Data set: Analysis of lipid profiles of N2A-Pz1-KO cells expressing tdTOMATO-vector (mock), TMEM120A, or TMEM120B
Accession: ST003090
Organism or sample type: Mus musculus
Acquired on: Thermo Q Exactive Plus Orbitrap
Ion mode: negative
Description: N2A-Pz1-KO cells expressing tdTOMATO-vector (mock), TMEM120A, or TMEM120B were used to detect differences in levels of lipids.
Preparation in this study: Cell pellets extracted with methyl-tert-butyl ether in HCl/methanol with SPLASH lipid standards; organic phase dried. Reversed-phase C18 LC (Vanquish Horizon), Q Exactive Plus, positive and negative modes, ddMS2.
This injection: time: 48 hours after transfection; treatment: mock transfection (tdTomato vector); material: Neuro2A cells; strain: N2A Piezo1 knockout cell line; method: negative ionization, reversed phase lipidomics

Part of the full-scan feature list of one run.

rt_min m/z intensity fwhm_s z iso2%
8.39 323.1896 9.6e5 12 1 -
8.44 595.2885 5.2e5 18 1 7
8.45 619.2889 3.8e6 17 1 7
8.47 568.2679 8.9e5 17 - -
8.48 326.1874 1.1e6 3 - -
8.48 544.2675 4.6e5 18 - -
8.49 402.3587 4.8e5 12 - -
8.51 367.2158 6.2e5 12 1 6
8.52 293.1791 3.5e6 13 - -
8.55 294.1824 5.6e5 13 - -
8.57 325.1841 8.8e6 15 1 5
8.57 526.3146 5.8e6 11 1 4
8.57 269.2121 9.6e5 39 1 -
8.57 407.1872 4.2e5 15 - -
8.66 296.2310 6.0e5 18 - -
8.66 424.2467 5.1e5 10 1 -
8.68 295.2277 3.1e6 17 - -
8.68 571.2884 1.4e6 11 - -
8.71 570.2836 7.3e5 18 - -
8.74 622.3079 6.0e5 18 - -
8.74 496.2678 4.9e5 14 - -
8.77 337.2052 1.1e6 11 - -
8.77 653.3011 5.4e5 10 1 -
8.78 552.3300 8.9e6 22 1 6
8.78 634.3336 6.8e5 21 1 -
8.78 546.2831 4.3e5 17 - -
8.79 498.2622 3.7e6 17 1 4
8.81 483.2725 7.8e5 12 1 5
8.82 474.2623 1.2e6 19 1 -
8.84 271.2278 5.5e5 52 1 -
8.86 597.3040 8.9e6 12 1 6
8.86 621.3045 1.9e6 18 - -
8.86 307.1947 1.5e6 11 1 6
8.86 217.0029 6.8e5 18 - -
8.86 679.3088 4.2e5 12 1 9
8.87 381.2314 8.0e5 11 1 6
8.87 303.1998 1.0e6 12 - -
8.88 250.1448 3.0e6 13 1 1
8.88 293.2121 5.3e5 21 1 -
8.89 532.2651 7.6e5 20 1 5
8.90 450.2624 1.3e7 20 1 3
8.90 425.2576 5.3e5 10 1 7
8.91 522.2832 4.1e6 19 1 4
8.93 339.1996 4.3e6 17 1 5
8.99 540.3301 1.3e6 11 1 6
8.99 409.2359 8.9e5 16 1 -
9.00 509.2880 2.7e6 20 1 4
9.11 602.3458 1.4e6 18 1 -
9.12 578.3461 1.9e6 21 1 7
9.13 351.2208 1.3e6 12 - -
9.13 299.2226 6.7e5 12 1 -
9.13 626.3462 4.7e5 18 - -
9.15 436.2549 4.4e5 15 - -
9.16 217.0029 5.7e5 23 - -
9.18 623.3201 1.7e6 19 1 8
9.18 435.2515 1.7e6 15 - -
9.19 249.1495 6.5e5 11 1 -
9.19 606.2807 4.3e5 19 1 -
9.19 299.2590 6.8e5 19 1 -
9.21 524.2777 9.2e6 18 1 4
9.21 558.2812 8.4e5 21 1 -
9.22 582.2810 1.5e6 19 1 6
9.23 500.2779 3.2e7 19 1 5
9.24 476.2780 1.7e7 13 1 4
9.25 395.2471 1.2e6 10 1 5
9.25 321.2103 5.7e5 11 - -
9.27 439.2733 7.1e5 11 1 6
9.29 483.2994 4.8e5 10 1 -
9.30 218.0311 7.2e5 44 - -
9.32 464.2781 1.1e6 13 1 -
9.36 628.3619 5.0e5 10 1 -
9.38 219.0280 5.3e5 3 - -
9.39 213.1859 7.8e5 4 - -
9.39 540.3301 6.2e5 12 1 -
9.40 636.3492 1.2e6 11 1 6
9.41 554.3463 2.7e7 11 1 5
9.41 264.1604 1.3e6 19 - -
9.43 599.3196 1.1e7 12 1 7
9.45 1075.6985 5.4e5 8 - -
9.46 604.3613 7.3e5 16 - -
9.47 526.2934 9.8e6 11 1 5
9.47 473.2824 5.6e6 12 1 -
9.47 337.2383 2.1e6 10 1 3
9.47 213.1860 1.2e6 12 1 -
9.50 304.1983 8.0e5 12 1 27
9.51 524.2989 5.5e6 12 1 -
9.51 281.1733 1.8e6 10 1 -
9.51 305.1947 1.7e6 12 1 -
9.51 200.1737 4.2e6 10 1 -
9.52 452.2781 3.1e6 11 1 -
9.52 261.1877 1.0e6 10 1 -
9.56 333.2200 1.4e6 12 - -
9.56 335.2171 4.9e5 11 1 -
9.56 973.6299 4.2e5 8 1 21
9.57 297.2433 1.8e6 27 - -
9.57 511.3036 9.8e5 10 - -
9.57 269.2121 7.1e5 12 1 -
9.58 502.2934 1.6e7 17 1 4
9.58 625.3356 8.5e5 13 1 -
9.58 584.2964 5.0e5 20 1 -
9.62 587.4053 3.0e6 11 1 7
9.63 580.3617 3.3e7 13 1 6
9.64 662.3646 1.5e6 11 - -
9.64 1101.7135 4.7e5 7 1 26
9.64 566.3462 6.5e5 12 1 -
9.66 663.3680 5.0e5 11 1 -
9.67 490.2934 4.9e5 22 1 -
9.70 217.0029 4.3e5 11 - -
9.72 485.3372 1.0e6 11 - -
9.72 999.6450 9.8e5 16 1 -
9.76 478.2937 7.1e7 12 1 4
9.76 560.2969 2.7e6 15 1 5
9.76 957.5990 1.3e6 8 1 18
9.76 211.1339 6.6e5 6 1 -
9.76 642.2998 5.8e5 18 1 7
9.76 585.3405 5.4e5 10 1 8
9.78 227.0540 4.8e5 49 - -
9.78 227.1289 4.3e5 10 - -
9.78 217.0029 4.2e5 6 1 -
9.83 540.3665 8.5e6 11 1 5
9.83 552.3089 4.7e5 11 1 -
9.84 622.3702 4.7e5 12 - -
9.85 437.2673 6.3e5 17 - -
9.86 614.4039 1.1e6 12 1 7
9.92 528.3091 4.3e6 12 1 5
9.95 225.1860 5.7e5 16 - -
9.96 438.2989 2.1e6 11 1 3
9.96 213.1860 8.9e5 19 1 -
9.97 211.1340 1.0e6 10 1 -
9.99 606.3772 7.1e5 22 1 7
10.03 566.3828 2.9e6 13 1 6
10.11 504.3093 7.8e6 21 1 5
10.14 586.3125 5.6e5 15 1 6
10.15 464.3147 5.6e5 13 1 5
10.18 695.3132 2.7e6 11 1 9
10.18 299.2016 5.5e5 12 1 -
10.18 492.3095 4.3e5 22 1 -
10.22 251.2017 7.2e5 12 1 -
10.23 437.2909 4.8e5 11 - -
10.24 239.2017 1.1e6 15 1 -
10.25 241.2174 2.0e6 12 1 2
10.30 582.3775 1.1e7 12 1 6
10.30 664.3804 8.6e5 11 1 9
10.42 480.3094 6.3e6 11 1 4
10.42 754.4901 5.4e5 11 1 11
10.42 562.3127 4.3e5 12 1 6
10.45 608.3928 3.5e6 13 1 8
10.45 530.3248 1.3e6 20 1 5
10.46 218.0311 1.1e6 75 - -
10.46 217.0348 5.6e5 77 - -
10.46 263.0344 4.5e5 71 - -
10.47 261.0417 4.2e5 70 - -
10.47 228.2049 2.7e6 10 1 -
10.49 309.2046 7.2e5 10 1 -
10.50 227.2017 1.8e7 10 - -
10.50 333.2260 5.9e5 9 1 -
10.53 359.2202 5.8e5 11 1 -
10.54 301.2172 2.3e6 11 1 3
10.56 277.2172 1.4e7 11 1 -
10.56 389.2907 2.3e6 11 1 3
10.56 383.2417 6.3e5 11 - -
10.58 588.3281 8.6e5 18 - -
10.59 506.3249 1.1e7 22 1 5
10.73 568.3983 3.3e6 11 1 -
10.76 422.3504 4.4e5 11 - -
10.78 335.2203 1.3e6 14 1 2
10.78 358.2453 6.1e5 13 1 37
10.79 253.2173 2.8e7 13 1 1
10.79 307.2278 3.1e6 10 1 -
10.79 415.3065 2.1e6 11 1 3
10.79 359.2417 1.2e6 12 1 3
10.79 315.2347 6.0e5 13 1 20
10.81 465.3044 1.2e6 11 1 5
10.82 449.3484 4.3e6 10 1 4
10.85 532.3405 1.6e6 13 1 5
10.86 466.3302 1.5e6 12 1 -
10.90 305.0230 5.7e5 65 1 -
10.92 223.0200 4.5e5 73 - -
10.96 241.2174 5.9e6 11 1 1
11.01 327.2328 9.5e6 10 1 3
11.01 475.3639 8.6e5 12 1 -
11.01 433.2574 7.9e5 10 1 -
11.02 279.0848 4.3e5 4 1 -
11.04 583.4729 8.3e5 8 - -
11.04 409.2359 4.7e5 10 - -
11.05 279.2329 2.0e8 11 1 2
11.05 303.2328 3.4e7 10 1 2
11.05 385.2573 6.8e6 12 1 -
11.05 559.4732 3.5e6 9 1 -
11.05 409.2574 2.4e6 11 1 -
11.05 375.2207 1.6e6 13 - -
11.05 385.2360 1.5e6 11 - -
11.05 581.4549 1.1e6 10 - -
11.05 663.4578 5.3e5 10 - -
11.05 383.2647 5.0e5 7 - -
11.05 605.4548 4.7e5 9 - -
11.05 341.2503 3.4e6 11 - -
11.05 362.2392 1.6e6 12 1 -
11.05 408.2610 1.2e6 11 1 39
11.05 340.2538 8.7e5 11 1 19
11.06 443.2390 1.4e6 15 - -
11.06 343.2459 7.9e5 10 1 -
11.07 386.2393 4.3e5 10 - -
11.08 384.2610 3.4e6 13 - -
11.08 342.2537 6.9e5 11 - -
11.09 582.4582 4.5e5 10 1 -
11.11 361.2358 6.9e6 12 - -
11.11 385.2639 7.2e5 12 - -
11.11 279.3820 4.4e5 10 1 -
11.13 525.2418 4.8e5 17 - -
11.15 610.4093 5.2e5 11 1 -
11.20 267.2330 2.7e6 15 1 -
11.25 329.2485 6.5e6 12 - -
11.27 203.0326 6.6e5 14 - -
11.28 305.0230 5.9e5 13 1 -
11.32 330.2518 1.7e6 12 1 -
11.33 283.2641 2.4e6 14 - -
11.35 361.2572 4.7e6 15 - -
11.35 360.2608 2.3e6 11 1 -
11.35 535.4726 4.9e5 10 - -
11.35 481.3321 4.1e5 5 - -
11.36 218.0309 1.0e6 2 - -
11.37 284.2675 5.6e5 15 - -
11.38 219.0303 4.7e5 6 - -
11.38 339.2417 4.5e5 5 - -
11.39 317.2503 1.2e7 14 - -
11.39 315.2539 4.5e6 11 1 15
11.39 389.2494 1.5e6 7 - -
11.39 319.2460 1.2e6 14 - -
11.39 261.0410 9.5e5 8 - -
11.39 431.2606 7.6e5 9 - -
11.40 255.2330 7.7e8 12 1 1
11.40 512.4762 8.0e6 10 1 3
11.40 430.2643 9.1e5 8 - -
11.40 616.4617 7.7e5 11 - -
11.40 697.4625 7.3e5 12 - -
11.41 218.0311 2.9e6 7 - -
11.41 219.0275 2.5e6 8 - -
11.41 388.2530 1.1e6 7 1 -
11.41 221.0232 6.3e5 8 - -
11.41 365.2363 6.2e5 15 - -
11.42 217.0347 1.5e6 9 - -
11.42 262.0377 1.3e6 10 - -
11.42 291.2096 9.7e5 8 - -
11.42 263.0342 9.5e5 8 - -
11.42 220.0268 7.4e5 11 - -
11.42 353.2097 6.5e5 11 - -
11.42 432.2598 5.6e5 8 - -
11.43 511.4728 2.3e7 10 - -
11.43 533.4546 3.8e6 12 1 -
11.43 255.3630 1.9e6 11 1 -
11.43 257.2368 1.7e6 13 1 -
11.43 255.1012 6.8e5 12 - -
11.43 216.0383 5.1e5 6 - -
11.43 433.2563 4.7e5 8 - -
11.43 395.2276 4.4e5 10 - -
11.43 337.2359 2.6e7 13 1 2
11.43 351.2206 4.4e6 13 1 -
11.43 534.3560 3.4e6 15 1 6
11.43 316.2537 2.8e6 14 - -
11.43 839.4963 5.8e5 10 - -
11.43 293.2066 5.0e5 6 - -
11.43 323.2201 4.9e5 11 - -
11.44 417.3220 2.9e6 10 1 -
11.44 318.2536 2.8e6 13 - -
11.44 301.2383 6.4e5 12 - -
11.45 419.2389 3.3e6 14 - -
11.45 255.1882 6.3e5 5 - -
11.46 218.0312 2.8e6 2 - -
11.46 616.3598 5.2e5 14 - -
11.47 613.5414 8.6e5 8 1 -
11.49 615.4583 1.8e6 12 - -
11.49 362.2606 1.1e6 15 - -
11.49 420.2423 8.7e5 13 - -
11.49 501.2419 8.9e5 15 - -
11.52 360.2608 2.0e6 5 - -
11.52 203.0325 6.2e5 4 - -
11.53 293.2486 7.4e5 13 - -
11.54 415.3540 4.2e5 10 - -
11.56 641.4736 7.7e5 9 1 -
11.56 305.2484 1.4e7 11 1 2
11.56 387.2515 7.1e5 11 - -
11.56 560.3721 6.3e5 9 1 -
11.57 537.4883 5.6e6 7 1 7
11.57 288.2923 4.7e6 11 - -
11.57 559.4707 1.8e6 8 1 9
11.58 355.2639 4.7e5 11 1 -
11.59 281.3979 7.1e5 8 1 -
11.59 351.1861 6.3e5 9 - -
11.61 363.2515 1.5e7 13 - -
11.61 445.2546 2.1e6 15 - -
11.61 341.2695 1.2e6 11 - -
11.61 317.2250 1.1e6 9 - -
11.61 289.2956 1.0e6 10 1 -
11.61 387.2797 7.4e5 12 - -
11.61 297.2796 7.2e5 14 - -
11.61 391.2520 4.8e5 14 - -
11.62 563.5044 6.8e6 9 1 8
11.62 377.2363 3.2e6 13 1 -
11.63 281.2485 3.2e8 12 1 2
11.63 364.2548 3.7e6 12 - -
11.63 667.4890 8.9e5 11 1 -
11.63 443.3377 5.0e5 8 - -
11.63 587.5042 4.6e5 7 - -
11.64 343.2659 7.8e6 12 1 -
11.64 386.2766 3.2e6 13 - -
11.64 342.2693 1.8e6 12 1 88
11.64 411.2730 5.8e5 11 - -
11.64 421.2433 4.6e5 8 - -
11.65 387.2730 6.3e6 14 1 -
11.65 585.4861 2.0e6 10 1 11
11.65 527.2574 5.8e5 16 1 -
11.65 446.2579 5.7e5 15 - -
11.66 699.6156 5.0e5 8 1 -
11.66 425.2671 4.3e5 14 1 -
11.68 477.3795 4.2e6 11 1 5
11.68 345.2615 9.3e5 13 - -
11.68 385.2805 4.8e5 11 - -
11.69 332.2674 1.1e6 10 1 -
11.73 331.2641 4.6e6 11 - -
11.73 608.3929 8.8e5 13 1 12
11.80 794.5210 1.1e6 11 1 13
11.81 269.2486 8.9e6 11 1 2
11.85 351.2515 6.3e5 10 1 -
11.92 413.2888 7.2e5 11 1 -
11.93 307.2642 1.1e7 12 - -
11.93 389.2673 8.9e5 11 - -
11.93 706.9009 4.3e5 8 2 -
11.95 820.5364 5.6e5 12 1 11
11.96 308.2675 2.5e6 12 - -
12.00 295.2642 2.4e6 12 1 2
12.00 1151.7084 1.1e6 9 1 24
12.09 305.0231 7.4e5 27 - -
12.12 203.0326 1.2e6 36 - -
12.12 223.0201 9.2e5 30 - -
12.15 538.4108 6.1e5 11 - -
12.15 633.4372 4.8e5 7 - -
12.16 389.2886 5.2e6 22 1 2
12.16 388.2922 2.5e6 22 - -
12.16 311.2954 6.1e5 9 1 -
12.16 427.2829 5.1e5 4 1 -
12.18 746.5062 7.0e5 12 1 -
12.18 539.5040 6.6e5 11 - -
12.18 565.5201 4.9e5 12 1 -
12.19 221.0231 5.3e5 10 - -
12.20 333.2797 1.5e6 10 1 -
12.20 529.2730 7.9e5 16 - -
12.20 261.0415 7.1e5 11 - -
12.20 218.0310 2.0e6 3 - -
12.20 329.2696 1.2e6 11 - -
12.20 283.4132 5.8e5 6 - -
12.20 283.3181 5.0e5 15 - -
12.21 283.1136 2.2e6 8 1 -
12.21 351.2515 4.9e5 12 - -
12.21 405.3008 4.2e5 16 - -
12.22 589.5173 8.3e6 12 1 -
12.22 319.2407 4.5e6 9 1 -
12.22 323.2953 1.1e6 12 1 -
12.22 286.2709 6.6e5 10 - -
12.22 808.5077 4.6e5 9 - -
12.23 567.5356 4.4e7 10 1 9
12.23 218.0311 2.4e6 8 - -
12.23 265.1478 1.9e6 13 1 -
12.23 745.5029 1.6e6 15 - -
12.23 393.2675 1.1e6 17 - -
12.23 325.1841 1.0e6 11 - -
12.23 263.0344 7.0e5 11 - -
12.23 326.3144 6.3e5 12 - -
12.23 459.2921 6.3e5 9 - -
12.23 322.2411 4.9e5 8 - -
12.23 421.2990 4.6e5 8 - -
12.23 361.2766 4.2e5 13 - -
12.24 417.2807 2.1e6 8 1 -
12.24 423.2589 5.5e5 14 - -
12.24 297.1529 5.5e5 6 - -
12.25 416.2843 1.7e6 8 1 27
12.25 262.0380 1.0e6 12 - -
12.25 339.1996 8.1e5 8 - -
12.25 381.2411 7.7e5 11 - -
12.25 458.2954 6.6e5 4 - -
12.25 461.2875 6.0e5 8 - -
12.26 460.2913 4.9e5 11 - -
12.26 681.5475 4.8e5 6 - -
12.26 283.2642 1.0e9 11 1 2
12.26 365.2671 3.7e7 13 1 2
12.26 379.2519 6.6e6 14 1 5
12.26 343.2851 5.0e6 11 - -
12.26 344.2848 3.9e6 16 1 -
12.26 671.5202 2.5e6 12 - -
12.26 325.3109 2.3e6 13 - -
12.26 311.1686 1.4e6 9 - -
12.26 217.0347 1.2e6 10 - -
12.26 570.5452 5.4e5 8 - -
12.26 415.2880 4.3e5 8 - -
12.26 431.3364 4.2e5 69 - -
12.27 219.0275 1.9e6 10 - -
12.27 819.5195 1.6e6 12 - -
12.27 347.2772 1.4e6 17 - -
12.27 591.5241 7.4e5 11 - -
12.27 895.7742 5.5e5 13 - -
